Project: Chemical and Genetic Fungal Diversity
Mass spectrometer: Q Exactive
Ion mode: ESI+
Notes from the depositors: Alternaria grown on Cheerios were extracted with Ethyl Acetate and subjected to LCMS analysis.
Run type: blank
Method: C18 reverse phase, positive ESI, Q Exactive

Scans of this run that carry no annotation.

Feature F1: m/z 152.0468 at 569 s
69.993 162;
78.999 386;
79.996 113;
88.004 3510;
89.002 950;
97.010 942;
98.007 249;
100.014 586;
110.060 180;
111.020 9999;
112.018 2868;
115.964 725;
116.972 101;
117.959 203;
133.975 418;
135.970 113;
138.980 414;
139.988 126;
140.976 117

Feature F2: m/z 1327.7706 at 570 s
398.143 1858;
412.158 5922;
430.168 2512;
440.190 1354;
465.131 1470;
469.192 1470;
470.199 2179;
483.207 2334;
484.215 6259;
488.210 1780;
501.218 4619;
502.225 4880;
525.242 3191;
609.298 1301;
697.314 1588;
755.369 2051;
769.388 1706;
823.433 1238;
827.430 4121;
841.443 3859;
855.458 1395;
869.476 1225;
880.469 1598;
894.483 3825;
898.478 9999;
899.482 1933;
912.494 8759;
913.495 2558

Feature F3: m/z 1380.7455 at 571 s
236.089 2113;
378.204 1445;
380.219 2529;
381.223 702;
412.157 1020;
434.266 971;
466.130 594;
468.143 676;
484.214 1019;
502.224 628;
508.213 933;
524.207 532;
675.306 950;
676.310 529;
743.297 670;
851.423 796;
861.408 1030;
862.411 657;
879.420 9999;
880.423 6386;
881.427 876;
906.442 449;
907.445 800;
935.483 529;
936.488 441;
950.471 872;
951.468 796;
1380.764 6269

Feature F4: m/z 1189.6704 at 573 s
334.110 260;
412.157 319;
416.138 330;
433.215 325;
444.133 261;
483.206 349;
484.214 329;
501.215 491;
503.222 304;
513.164 360;
518.207 566;
529.199 2221;
530.203 288;
545.195 811;
570.226 481;
653.307 300;
671.314 2925;
672.317 558;
689.323 2221;
690.327 439;
699.347 369;
712.340 633;
742.363 1587;
743.364 395;
759.382 304;
760.372 9999;
761.376 2306;
912.494 392

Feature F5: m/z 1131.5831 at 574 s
410.141 974;
412.157 5068;
412.281 906;
413.161 695;
430.167 1639;
440.188 1084;
453.184 793;
465.132 1793;
483.207 1009;
484.214 5659;
485.220 1055;
501.218 2325;
502.225 4060;
525.241 3017;
607.247 1039;
609.263 1236;
679.302 788;
697.313 2197;
769.385 2236;
797.416 736;
823.433 998;
841.443 4746;
842.445 1391;
869.475 1629;
894.480 729;
912.494 9999;
913.496 2793;
1131.582 7367

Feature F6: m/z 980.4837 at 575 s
306.279 2258;
307.283 817;
410.141 1350;
412.157 5825;
412.282 964;
413.160 772;
428.151 693;
430.168 2043;
440.188 1074;
453.183 870;
465.132 1214;
483.208 938;
484.214 7226;
485.220 1170;
501.218 2213;
502.225 4375;
525.242 3015;
607.244 970;
697.313 1872;
769.385 1650;
823.434 736;
841.444 4531;
842.446 1247;
869.475 1345;
894.480 742;
912.494 9999;
913.497 2822;
980.481 2344

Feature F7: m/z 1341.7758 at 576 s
410.141 916;
412.157 4289;
412.281 648;
413.161 633;
428.151 527;
430.167 1548;
440.189 767;
453.185 689;
465.132 821;
483.206 961;
484.214 5082;
485.220 884;
501.217 2339;
502.225 3171;
525.241 2253;
607.245 690;
609.299 571;
679.303 476;
697.313 1372;
769.385 1608;
797.418 495;
823.433 859;
841.443 4047;
842.447 1094;
869.474 1372;
894.482 1340;
912.494 9999;
913.496 3044

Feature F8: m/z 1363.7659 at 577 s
236.089 743;
380.220 546;
410.140 623;
412.157 3383;
412.281 532;
430.168 1063;
440.188 649;
453.185 482;
465.132 742;
483.208 606;
484.214 4062;
485.221 568;
501.217 871;
502.225 2605;
525.242 1634;
607.245 602;
609.300 516;
679.302 485;
697.312 1145;
769.386 1410;
823.434 684;
841.443 2240;
842.445 517;
869.474 933;
912.494 1921;
913.496 481;
935.483 810;
1363.769 9999

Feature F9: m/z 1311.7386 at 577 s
410.140 962;
412.157 3403;
412.282 591;
413.159 681;
430.168 1406;
440.189 615;
453.184 700;
465.132 684;
483.207 970;
484.215 4377;
485.221 875;
501.217 2334;
502.225 3366;
503.226 521;
525.241 2178;
607.248 569;
609.302 691;
679.299 653;
697.312 1451;
769.386 1471;
823.433 817;
841.442 4448;
842.445 1163;
869.475 1344;
882.483 630;
894.482 1514;
912.494 9999;
913.497 3083

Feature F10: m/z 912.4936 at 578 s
270.043 1061;
288.053 903;
408.126 1222;
410.141 2553;
412.157 8730;
412.281 1220;
413.161 947;
428.152 1005;
430.168 2932;
440.189 1359;
465.132 1315;
483.208 1468;
484.214 9999;
485.220 1373;
501.217 4004;
502.225 6830;
525.241 2279;
596.254 853;
607.246 1160;
609.299 994;
679.303 1557;
697.313 1659;
769.386 1820;
823.433 948;
841.443 6894;
842.446 929;
869.474 2264;
912.494 8373

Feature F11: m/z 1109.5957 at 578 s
412.157 4943;
421.142 1092;
430.168 2475;
438.143 1803;
440.188 1538;
442.204 962;
453.186 992;
465.132 7182;
466.134 1060;
483.206 2420;
484.214 2802;
485.223 970;
501.218 5112;
502.224 2229;
525.241 1438;
607.249 843;
609.260 9999;
610.263 1792;
637.293 3164;
662.302 884;
680.310 7743;
681.313 1709;
823.432 1064;
841.441 1730;
894.483 3481;
895.487 1045;
912.493 4304;
913.496 1444

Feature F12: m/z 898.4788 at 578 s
396.125 1952;
398.141 6713;
410.143 1498;
412.158 5790;
416.152 2207;
430.172 1738;
440.189 1181;
451.116 1867;
469.190 1387;
470.199 7236;
471.206 1406;
484.215 6342;
485.220 1479;
487.202 3320;
488.209 5493;
501.218 2976;
502.225 4941;
511.226 2005;
525.241 1983;
593.229 1402;
595.285 1337;
665.287 1653;
683.298 2685;
755.370 2727;
827.429 9096;
828.431 3271;
855.459 3108;
898.478 9999

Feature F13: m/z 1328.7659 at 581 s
398.141 2060;
410.140 1355;
412.157 5844;
413.162 1501;
430.168 1950;
469.191 1361;
470.199 2261;
483.208 2365;
484.214 6518;
485.217 2447;
487.204 1476;
488.210 1675;
501.218 5439;
502.224 4951;
525.241 2995;
697.312 1367;
755.369 1653;
827.430 4397;
828.432 2866;
841.442 3508;
842.445 2420;
869.479 1378;
894.486 2571;
895.487 2289;
898.478 9999;
899.481 7724;
912.494 8783;
913.497 6689

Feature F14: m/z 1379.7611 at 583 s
236.089 1570;
378.203 1103;
380.219 2218;
412.158 608;
434.266 718;
450.260 324;
466.126 372;
468.143 510;
484.213 826;
502.225 481;
508.214 610;
524.206 463;
525.242 371;
645.257 326;
675.304 1049;
729.317 395;
743.297 709;
851.427 810;
861.408 1077;
879.420 9999;
880.423 2074;
906.444 621;
907.445 308;
935.480 669;
936.488 314;
950.469 1076;
951.477 316;
1379.761 7128

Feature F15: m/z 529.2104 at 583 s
128.081 500;
185.133 1053;
212.972 699;
214.172 641;
270.041 968;
274.065 819;
288.052 853;
289.024 859;
300.080 602;
314.778 587;
327.129 643;
341.093 3349;
410.142 901;
412.157 9999;
413.161 1125;
426.132 1770;
430.169 794;
440.195 914;
443.140 914;
453.186 2208;
458.161 5571;
471.171 1412;
482.199 1426;
483.206 2878;
529.213 3877

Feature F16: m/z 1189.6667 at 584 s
313.273 230;
334.111 217;
412.158 235;
416.141 237;
444.134 270;
483.208 315;
484.214 231;
501.214 402;
503.221 223;
513.167 258;
518.207 446;
529.199 1428;
530.204 220;
545.195 600;
570.225 347;
671.313 2357;
672.318 546;
689.323 1993;
690.328 425;
699.344 275;
712.339 576;
742.363 1631;
743.363 411;
759.386 244;
760.372 9999;
761.376 2242;
894.486 294;
912.492 383

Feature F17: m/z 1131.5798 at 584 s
410.141 1075;
412.157 5190;
412.282 875;
430.168 1927;
440.188 1141;
453.184 973;
465.133 2053;
483.208 1069;
484.215 5961;
485.221 1072;
501.218 1899;
502.225 4477;
525.242 3010;
607.245 988;
609.264 1289;
679.302 778;
680.310 772;
697.313 2063;
769.385 2171;
797.419 707;
823.432 1033;
841.443 4638;
842.447 1374;
869.473 1673;
894.481 1012;
912.494 9999;
913.497 2795;
1131.583 6772

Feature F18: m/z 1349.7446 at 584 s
236.089 748;
380.220 573;
398.141 788;
410.140 368;
412.157 1919;
430.168 581;
440.189 384;
465.132 568;
470.199 821;
484.215 2160;
488.210 580;
501.218 493;
502.225 1495;
511.227 396;
525.242 951;
607.245 337;
697.312 513;
755.371 688;
769.384 417;
827.428 950;
841.443 701;
855.460 443;
869.475 358;
898.478 634;
912.495 572;
921.468 632;
935.486 399;
1349.754 9999

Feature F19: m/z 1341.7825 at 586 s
410.141 686;
412.157 3144;
412.282 523;
413.161 412;
428.151 345;
430.168 1088;
440.189 542;
453.184 567;
465.132 662;
483.207 734;
484.215 3769;
485.220 666;
501.218 1831;
502.225 2278;
525.241 1581;
607.247 491;
609.300 449;
697.312 1106;
769.386 1122;
797.418 349;
823.434 571;
841.443 3542;
842.448 805;
869.475 1091;
894.483 1169;
911.498 349;
912.494 9999;
913.497 2210

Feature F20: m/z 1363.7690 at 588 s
236.089 588;
380.219 498;
410.141 568;
412.157 2749;
412.282 509;
430.168 928;
440.189 533;
453.183 451;
465.131 531;
483.207 591;
484.214 3235;
485.221 487;
501.217 938;
502.225 2561;
525.242 1673;
607.245 521;
609.298 557;
679.302 497;
697.313 1249;
769.385 1559;
797.418 474;
823.434 515;
841.443 2103;
842.446 546;
869.474 1055;
912.493 1833;
935.482 893;
1363.769 9999

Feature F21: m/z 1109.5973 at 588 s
198.112 1263;
364.072 1078;
412.157 5922;
421.143 1145;
430.169 2495;
438.141 1590;
440.187 1455;
453.185 865;
465.132 8217;
483.207 2401;
484.214 3545;
485.223 1110;
501.218 4829;
502.225 1858;
525.240 1249;
607.247 1134;
609.260 9999;
610.262 1426;
637.293 3178;
662.299 1128;
680.311 6987;
681.312 973;
823.434 972;
841.443 1499;
894.484 3889;
895.483 861;
912.495 3689;
913.488 1134

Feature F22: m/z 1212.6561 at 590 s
236.090 3198;
380.219 2761;
381.223 630;
434.267 1185;
435.271 586;
524.208 933;
529.200 1864;
530.205 823;
545.197 765;
546.200 311;
570.232 584;
671.315 3591;
672.315 2256;
689.322 1959;
690.327 1019;
712.343 908;
760.372 5742;
761.376 3476;
762.384 333;
783.357 521;
800.369 942;
801.371 542;
864.435 849;
917.476 787;
918.477 302;
935.484 3403;
936.486 3181;
1212.649 9999

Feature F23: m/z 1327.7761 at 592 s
398.141 2483;
412.158 6244;
413.161 1918;
430.168 2993;
465.132 1680;
470.199 2898;
483.208 2394;
484.214 7719;
485.219 2663;
487.201 1615;
488.209 2275;
501.218 4182;
502.224 6220;
503.228 1463;
525.242 3408;
697.315 1904;
755.370 2220;
827.430 4780;
828.432 3320;
841.441 3589;
842.447 2357;
880.469 1605;
894.485 2182;
895.490 1684;
898.478 9999;
899.482 8027;
912.494 9032;
913.498 5956

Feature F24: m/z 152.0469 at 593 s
69.993 112;
78.999 377;
79.996 115;
88.004 3220;
89.002 967;
97.010 1423;
98.007 420;
100.014 571;
110.060 360;
110.071 326;
111.020 9999;
111.080 238;
111.091 112;
112.018 2866;
112.087 234;
115.964 818;
116.972 103;
117.960 199;
120.025 198;
132.035 109;
133.975 455;
135.970 137;
138.980 456;
139.988 153;
140.976 132

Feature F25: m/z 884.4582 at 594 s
384.124 2390;
398.142 6077;
412.158 4897;
413.165 1434;
416.152 2169;
440.187 1828;
455.215 4657;
456.218 3107;
469.192 1559;
470.198 5751;
471.206 1531;
472.264 3682;
484.215 3632;
485.221 1529;
487.203 3616;
488.209 4509;
496.244 1443;
502.225 1925;
511.228 3210;
525.242 1862;
581.264 1443;
669.279 1754;
741.352 2430;
811.489 2187;
812.473 1828;
813.413 9999;
814.417 3236;
841.444 4285

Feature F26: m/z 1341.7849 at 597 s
410.141 1084;
412.157 5122;
412.282 782;
413.161 658;
430.167 1775;
440.190 885;
453.183 810;
465.132 1132;
483.207 1144;
484.215 5766;
485.220 973;
501.218 2717;
502.225 4372;
525.241 3091;
607.245 915;
609.300 735;
679.301 816;
697.313 1858;
769.387 2374;
770.391 687;
797.417 720;
823.434 954;
841.443 4743;
842.447 1195;
869.473 1477;
894.482 1448;
912.494 9999;
913.496 2700

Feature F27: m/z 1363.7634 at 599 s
236.089 544;
380.219 545;
410.140 550;
412.157 2759;
412.282 472;
430.168 760;
440.188 543;
453.184 446;
465.132 640;
483.208 438;
484.215 3083;
485.220 471;
501.218 843;
502.225 2178;
525.242 1452;
607.246 542;
609.300 374;
679.302 407;
697.314 986;
769.386 1227;
823.432 491;
841.443 2069;
842.446 404;
869.474 788;
912.494 1846;
913.496 398;
935.484 814;
1363.769 9999

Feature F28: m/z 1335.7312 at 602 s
163.024 425;
236.090 564;
380.219 736;
398.141 1044;
412.158 1150;
430.174 348;
465.132 359;
470.199 1220;
484.214 1252;
487.202 467;
488.210 950;
501.218 392;
502.226 951;
511.225 604;
525.241 590;
683.295 404;
755.371 442;
813.416 562;
827.428 989;
841.445 511;
855.465 415;
898.477 566;
907.450 425;
912.494 467;
921.467 434;
935.482 951;
936.485 594;
1335.738 9999

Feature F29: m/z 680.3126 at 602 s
147.117 552;
175.148 500;
189.128 715;
270.042 994;
288.053 1189;
336.076 1153;
341.093 492;
364.071 1053;
391.055 669;
406.082 451;
412.157 3715;
413.161 507;
421.141 1402;
438.145 1795;
440.189 951;
442.205 1066;
447.120 1047;
453.183 972;
463.147 568;
465.132 9999;
466.135 1517;
483.208 524;
485.221 574;
609.261 6108;
610.263 1416;
637.294 1927;
638.297 397;
680.310 2445

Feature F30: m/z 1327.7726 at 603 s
398.141 2126;
410.141 1063;
412.158 4741;
430.169 1970;
440.189 1113;
470.199 2724;
483.207 1383;
484.215 5976;
487.202 1263;
488.209 2031;
501.218 2981;
502.225 3955;
511.226 1431;
525.241 2780;
683.297 1490;
697.313 1162;
755.370 1855;
769.385 1144;
827.429 4362;
828.430 1077;
841.443 2629;
855.458 1432;
880.469 1286;
894.484 1225;
898.478 9999;
899.481 2519;
912.493 6430;
913.497 1545

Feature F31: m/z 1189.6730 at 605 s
261.222 417;
313.273 862;
334.110 280;
335.258 512;
416.140 316;
433.215 377;
444.134 261;
483.209 369;
501.215 389;
503.221 294;
513.167 311;
518.207 448;
529.199 1814;
545.194 748;
570.225 439;
573.488 346;
671.314 2436;
672.318 504;
689.323 2032;
690.325 412;
699.345 323;
712.340 663;
742.364 1617;
743.369 276;
760.373 9999;
761.376 1910;
894.487 273;
912.494 289

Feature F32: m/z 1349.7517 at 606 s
163.024 335;
236.089 468;
380.219 333;
398.141 853;
410.141 323;
412.157 1743;
430.169 562;
440.189 329;
451.116 304;
465.131 386;
470.199 1022;
484.215 2125;
488.209 634;
501.218 528;
502.225 1361;
511.226 481;
525.241 970;
683.298 539;
697.314 391;
755.371 710;
769.385 399;
827.429 1103;
841.444 613;
855.459 455;
898.478 980;
912.494 568;
921.467 442;
1349.754 9999

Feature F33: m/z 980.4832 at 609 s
306.279 1867;
410.142 1359;
412.157 6987;
412.283 1150;
413.160 868;
428.151 811;
430.168 2141;
440.188 1075;
453.185 919;
465.131 1329;
483.208 1081;
484.214 8642;
485.219 1390;
501.218 2401;
502.225 4853;
525.242 3344;
607.242 1031;
609.300 992;
679.303 771;
697.315 1980;
769.387 1737;
841.444 4865;
842.447 1241;
869.473 1321;
894.484 758;
912.494 9999;
913.497 2455;
980.481 2430

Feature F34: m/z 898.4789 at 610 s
396.125 1926;
398.141 6215;
410.141 1660;
412.158 6269;
416.152 2231;
430.171 1872;
451.117 1627;
469.192 1186;
470.199 6835;
471.206 1401;
483.209 1204;
484.215 6850;
485.221 1180;
487.202 3303;
488.209 4851;
501.219 3049;
502.225 4677;
511.225 2149;
525.242 1839;
593.230 1372;
595.285 1532;
665.288 1590;
683.297 2722;
755.371 2438;
827.429 8681;
828.432 2514;
855.458 3091;
898.478 9999

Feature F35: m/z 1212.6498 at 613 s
236.090 1730;
380.219 1666;
381.224 478;
434.269 466;
507.204 405;
524.209 657;
529.197 1120;
530.207 497;
545.197 473;
570.230 385;
671.316 1781;
672.319 981;
689.324 1330;
690.321 669;
712.343 385;
713.342 298;
760.373 4348;
761.375 3061;
762.381 435;
800.364 876;
801.374 461;
864.433 409;
917.474 336;
918.480 435;
935.485 2671;
936.490 2165;
937.493 314;
1212.650 9999

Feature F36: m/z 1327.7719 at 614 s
398.141 2590;
410.141 1317;
412.158 4846;
430.169 1621;
440.190 1149;
465.132 1049;
470.199 3025;
483.208 937;
484.215 5737;
485.220 909;
487.201 1020;
488.210 1725;
501.218 2120;
502.225 3266;
511.226 1049;
525.241 1953;
683.297 1208;
755.370 1321;
827.429 3979;
828.432 948;
841.443 2167;
855.460 1341;
880.466 1193;
894.481 947;
898.478 9999;
899.480 2361;
912.493 5595;
913.497 1559

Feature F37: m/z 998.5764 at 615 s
270.044 421;
410.139 1505;
412.158 5454;
412.285 840;
413.162 873;
430.167 1803;
453.182 839;
465.132 1099;
483.210 1199;
484.215 6459;
485.218 1068;
501.219 2379;
502.226 3589;
503.224 875;
525.239 2856;
526.244 460;
607.245 443;
609.297 424;
697.309 1444;
769.385 1545;
823.437 441;
841.443 4792;
842.436 1531;
869.474 1803;
894.478 444;
912.495 9999;
913.500 3781;
914.493 915

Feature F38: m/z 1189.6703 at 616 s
261.222 252;
313.274 598;
335.257 322;
416.139 342;
433.214 323;
444.133 302;
483.207 322;
501.211 341;
503.220 271;
513.164 267;
518.209 467;
529.200 1811;
545.194 778;
546.201 247;
570.227 441;
671.313 2413;
672.316 554;
689.324 2140;
690.328 462;
699.346 275;
712.341 615;
742.364 1828;
743.366 414;
759.380 249;
760.373 9999;
761.376 2031;
894.484 286;
912.500 409

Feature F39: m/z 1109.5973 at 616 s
198.112 2434;
412.157 8046;
421.142 1268;
430.167 3813;
438.142 2258;
440.187 1725;
453.183 2090;
465.132 9594;
466.136 1118;
483.204 2541;
484.215 4357;
485.218 1190;
501.218 6454;
502.223 2452;
525.240 1610;
607.249 1200;
609.261 9999;
610.259 2112;
637.294 3095;
662.303 1345;
680.311 8559;
681.312 1141;
823.431 1666;
841.446 2885;
894.484 4423;
895.478 1349;
912.496 5053;
913.489 1511

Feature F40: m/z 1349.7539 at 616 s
236.089 428;
380.219 354;
398.141 872;
412.157 1756;
412.282 361;
416.152 357;
430.169 614;
440.189 357;
465.132 358;
470.198 1084;
484.214 2132;
488.209 770;
501.218 711;
502.225 1593;
511.226 548;
525.241 1202;
683.297 803;
697.313 455;
755.370 835;
769.386 509;
809.416 372;
827.429 1369;
841.443 812;
855.458 607;
898.477 1127;
912.494 672;
921.467 483;
1349.753 9999

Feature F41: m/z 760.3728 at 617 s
86.096 777;
125.000 332;
184.073 9999;
185.077 347;
214.107 728;
334.110 1057;
410.143 419;
416.139 487;
431.199 281;
433.215 689;
444.134 415;
483.207 278;
503.219 359;
513.164 284;
518.206 358;
529.200 3230;
530.202 522;
545.195 1127;
546.198 370;
570.226 699;
671.314 2717;
672.316 743;
689.323 2590;
690.327 709;
699.343 363;
712.339 671;
742.365 454;
760.373 7577

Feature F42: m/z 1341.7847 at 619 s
410.141 737;
412.157 3828;
412.281 510;
413.161 455;
430.168 1095;
440.188 463;
453.184 579;
465.132 831;
483.208 732;
484.214 4094;
485.220 680;
501.218 1317;
502.225 2614;
525.241 1865;
607.245 930;
625.256 447;
679.302 557;
697.313 1417;
769.386 2396;
770.389 522;
797.417 419;
823.434 962;
841.443 5493;
842.446 1261;
869.475 834;
894.483 936;
912.494 9999;
913.497 2325

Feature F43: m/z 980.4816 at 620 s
306.280 1321;
410.141 1673;
412.157 6293;
412.281 1276;
413.161 865;
430.167 2003;
440.188 1138;
453.184 870;
465.132 1256;
483.207 1113;
484.214 8349;
485.219 1306;
501.218 2374;
502.225 5200;
525.242 3589;
607.246 1279;
609.301 815;
679.299 775;
697.312 2053;
769.387 2510;
797.420 810;
823.433 776;
841.443 4902;
842.442 1166;
869.475 1467;
912.494 9999;
913.497 2539;
980.481 2595

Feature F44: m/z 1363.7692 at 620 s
236.089 654;
380.219 774;
410.140 548;
412.157 2416;
412.282 420;
430.167 782;
440.188 404;
453.184 361;
465.131 513;
483.207 450;
484.214 2839;
485.220 446;
501.218 766;
502.225 2001;
525.241 1501;
607.245 533;
679.303 473;
697.313 1228;
769.386 1521;
797.417 406;
823.433 560;
841.443 2340;
842.446 551;
869.475 796;
912.494 2199;
913.496 496;
935.483 1094;
1363.769 9999

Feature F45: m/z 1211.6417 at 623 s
236.089 2189;
380.219 2140;
434.267 879;
450.263 295;
503.224 354;
506.196 296;
507.205 255;
524.208 554;
529.199 1529;
545.195 602;
565.233 285;
671.314 2499;
672.314 506;
689.325 1876;
690.326 265;
699.347 302;
712.338 452;
760.372 5004;
761.376 1056;
782.348 491;
800.365 984;
863.430 399;
864.439 325;
917.476 587;
934.479 504;
935.484 3762;
936.484 749;
1211.646 9999

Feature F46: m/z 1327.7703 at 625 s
398.141 2270;
412.158 4108;
413.162 1288;
430.169 1546;
470.199 2925;
471.205 1133;
483.208 1130;
484.214 5478;
485.220 1872;
487.201 1311;
488.209 2027;
501.218 2888;
502.224 3962;
503.229 1181;
511.226 1357;
525.241 2678;
683.297 1396;
755.370 1451;
827.429 4055;
828.432 2905;
841.444 2187;
842.447 1522;
855.460 1356;
898.478 9999;
899.481 8002;
900.484 1369;
912.494 5629;
913.496 4377

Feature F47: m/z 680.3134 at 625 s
60.045 1045;
147.117 456;
189.128 502;
270.043 1053;
288.054 546;
336.077 1152;
364.072 900;
391.056 450;
412.157 3672;
413.161 920;
421.142 1179;
438.145 1817;
440.191 584;
442.204 1295;
447.121 499;
453.184 1037;
463.153 427;
465.132 9999;
466.135 1479;
483.205 921;
484.216 583;
485.225 936;
495.266 911;
512.208 436;
609.263 6791;
610.263 1459;
637.293 2081;
680.309 2232

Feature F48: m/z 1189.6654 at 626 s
214.109 191;
313.273 336;
335.258 199;
412.157 212;
416.141 217;
433.214 284;
483.208 330;
501.213 370;
513.165 242;
518.208 460;
529.200 1495;
530.203 228;
542.207 222;
545.194 681;
570.224 369;
671.314 2219;
672.317 529;
689.323 2051;
690.325 422;
699.341 213;
712.340 563;
742.362 1783;
743.365 453;
759.379 264;
760.373 9999;
761.377 2593;
894.482 372;
912.493 395

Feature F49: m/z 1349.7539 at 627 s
236.089 525;
398.141 1022;
410.141 475;
412.157 2193;
430.169 760;
440.189 496;
451.115 417;
465.132 434;
470.199 1363;
483.208 424;
484.214 2737;
485.220 431;
488.209 925;
501.218 715;
502.225 1837;
511.226 671;
525.241 1286;
683.297 857;
697.313 535;
755.370 983;
769.386 572;
827.429 1544;
841.443 796;
855.459 666;
898.478 1136;
912.493 668;
921.467 556;
1349.753 9999

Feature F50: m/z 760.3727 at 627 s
86.096 925;
125.000 429;
152.107 470;
184.073 9999;
185.077 397;
214.107 950;
334.110 1432;
410.141 668;
416.140 782;
433.215 1300;
444.134 501;
473.135 348;
483.207 441;
503.219 452;
513.164 328;
518.206 525;
529.199 3960;
530.201 601;
542.209 347;
545.195 1643;
570.226 794;
671.314 3415;
672.318 1152;
689.323 3322;
690.327 875;
712.339 785;
742.366 671;
760.373 9872

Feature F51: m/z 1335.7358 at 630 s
163.024 408;
236.089 953;
380.220 1057;
398.141 409;
412.158 1232;
430.170 421;
465.135 364;
470.200 544;
472.267 536;
483.213 392;
484.214 1587;
501.219 518;
502.224 1118;
511.230 384;
525.241 1115;
697.314 444;
769.389 657;
811.485 691;
827.435 485;
841.444 992;
883.544 696;
907.457 531;
912.493 758;
913.499 416;
935.483 1929;
936.487 1242;
937.494 328;
1335.742 9999
